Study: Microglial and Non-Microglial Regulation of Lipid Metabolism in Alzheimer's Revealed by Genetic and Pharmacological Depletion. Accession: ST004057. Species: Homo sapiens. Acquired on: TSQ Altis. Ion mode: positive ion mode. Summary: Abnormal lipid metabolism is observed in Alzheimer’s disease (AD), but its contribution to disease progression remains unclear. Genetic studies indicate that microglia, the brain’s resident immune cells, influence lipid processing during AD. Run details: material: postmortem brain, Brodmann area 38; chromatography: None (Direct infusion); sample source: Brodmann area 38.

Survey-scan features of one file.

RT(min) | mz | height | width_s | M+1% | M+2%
5.64 | 746.0 | 3.0e5 | 13 | - | -
5.64 | 917.9 | 2.9e5 | 22 | - | -
5.65 | 689.0 | 5.9e5 | 9 | 44 | -
5.65 | 727.7 | 3.7e5 | 5 | - | -
5.65 | 667.1 | 3.7e5 | 26 | - | -
5.65 | 626.2 | 2.9e5 | 17 | - | -
5.66 | 734.1 | 3.6e5 | 5 | - | -
5.66 | 862.8 | 3.1e5 | 10 | 72 | -
5.68 | 752.4 | 6.9e5 | 13 | - | -
5.68 | 613.7 | 3.7e5 | 12 | - | -
5.68 | 996.0 | 3.4e5 | 7 | 75 | -
5.68 | 660.2 | 3.0e5 | 6 | - | -
5.68 | 613.0 | 2.9e5 | 13 | - | -
5.69 | 753.2 | 7.2e5 | 9 | - | -
5.69 | 865.0 | 4.1e5 | 12 | - | -
5.69 | 745.0 | 3.9e5 | 21 | - | -
5.69 | 615.7 | 3.1e5 | 18 | - | -
5.70 | 777.7 | 9.6e5 | 10 | - | -
5.70 | 972.3 | 4.9e5 | 6 | - | -
5.72 | 645.5 | 4.8e5 | 40 | 57 | -
5.72 | 639.0 | 4.3e5 | 6 | 66 | -
5.72 | 659.7 | 3.7e5 | 55 | - | -
5.72 | 675.7 | 3.6e5 | 20 | - | -
5.72 | 671.7 | 3.3e5 | 16 | - | -
5.72 | 925.3 | 3.2e5 | 6 | 73 | -
5.72 | 906.6 | 2.9e5 | 30 | - | -
5.72 | 871.0 | 2.9e5 | 7 | - | -
5.73 | 698.4 | 5.9e5 | 8 | - | -
5.73 | 748.5 | 3.7e5 | 14 | - | -
5.73 | 966.3 | 3.5e5 | 18 | - | -
5.73 | 662.1 | 3.2e5 | 5 | - | -
5.73 | 686.3 | 3.1e5 | 6 | - | -
5.73 | 664.0 | 2.9e5 | 17 | - | -
5.73 | 951.3 | 2.8e5 | 22 | - | -
5.74 | 722.1 | 6.8e5 | 6 | - | -
5.74 | 901.6 | 4.4e5 | 33 | - | -
5.74 | 677.2 | 3.4e5 | 23 | - | -
5.76 | 601.2 | 4.7e5 | 19 | - | -
5.76 | 602.0 | 3.9e5 | 8 | - | -
5.76 | 702.9 | 2.9e5 | 11 | - | -
